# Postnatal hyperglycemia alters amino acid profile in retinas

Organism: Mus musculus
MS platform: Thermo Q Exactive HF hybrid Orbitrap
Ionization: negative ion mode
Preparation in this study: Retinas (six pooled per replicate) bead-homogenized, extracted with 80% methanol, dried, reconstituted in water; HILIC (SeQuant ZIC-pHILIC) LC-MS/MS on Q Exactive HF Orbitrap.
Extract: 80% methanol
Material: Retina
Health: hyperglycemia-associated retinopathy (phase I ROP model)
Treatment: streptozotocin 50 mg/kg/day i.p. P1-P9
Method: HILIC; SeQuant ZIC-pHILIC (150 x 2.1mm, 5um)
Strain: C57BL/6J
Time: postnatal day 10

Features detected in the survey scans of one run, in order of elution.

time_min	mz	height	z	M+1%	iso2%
24.47	601.806	2.5e4	-	-	-
24.47	674.798	1.6e4	-	-	-
24.50	665.779	8.8e4	1	18	-
24.50	771.744	5.9e4	-	-	-
24.50	767.414	4.1e4	-	-	-
24.50	877.708	3.5e4	-	-	-
24.50	696.773	3.5e4	-	-	-
24.50	526.828	3.4e4	-	-	-
24.50	222.859	3.3e4	-	-	-
24.50	546.851	3.2e4	-	-	-
24.50	473.859	3.1e4	-	-	-
24.50	409.886	3.0e4	-	-	-
24.50	266.929	2.9e4	-	-	-
24.50	418.904	2.8e4	-	-	-
24.50	91.036	2.6e4	-	-	-
24.50	621.815	2.4e4	-	-	-
24.50	895.368	2.2e4	-	-	-
24.50	610.824	2.0e4	-	-	-
24.50	866.717	1.9e4	-	-	-
24.50	707.770	1.9e4	-	-	-
24.50	168.972	1.8e4	-	-	-
24.50	256.926	1.7e4	-	-	-
24.50	461.772	1.7e4	-	-	-
24.50	683.775	1.6e4	-	-	-
24.50	420.864	1.6e4	-	-	-
24.52	824.727	1.6e5	-	-	-
24.52	546.825	1.3e5	-	-	-
24.52	314.900	8.6e4	-	-	-
24.52	462.868	8.4e4	-	-	-
24.52	262.907	7.7e4	-	-	-
24.52	738.758	6.6e4	-	-	-
24.52	368.383	4.9e4	-	-	-
24.52	524.869	4.5e4	-	-	-
24.52	84.990	3.6e4	-	-	-
24.52	590.815	3.5e4	-	-	-
24.52	568.833	3.4e4	-	-	-
24.52	897.704	3.2e4	-	-	-
24.52	274.926	2.4e4	-	-	-
24.52	749.761	2.3e4	-	-	-
24.52	666.281	2.3e4	2	68	-
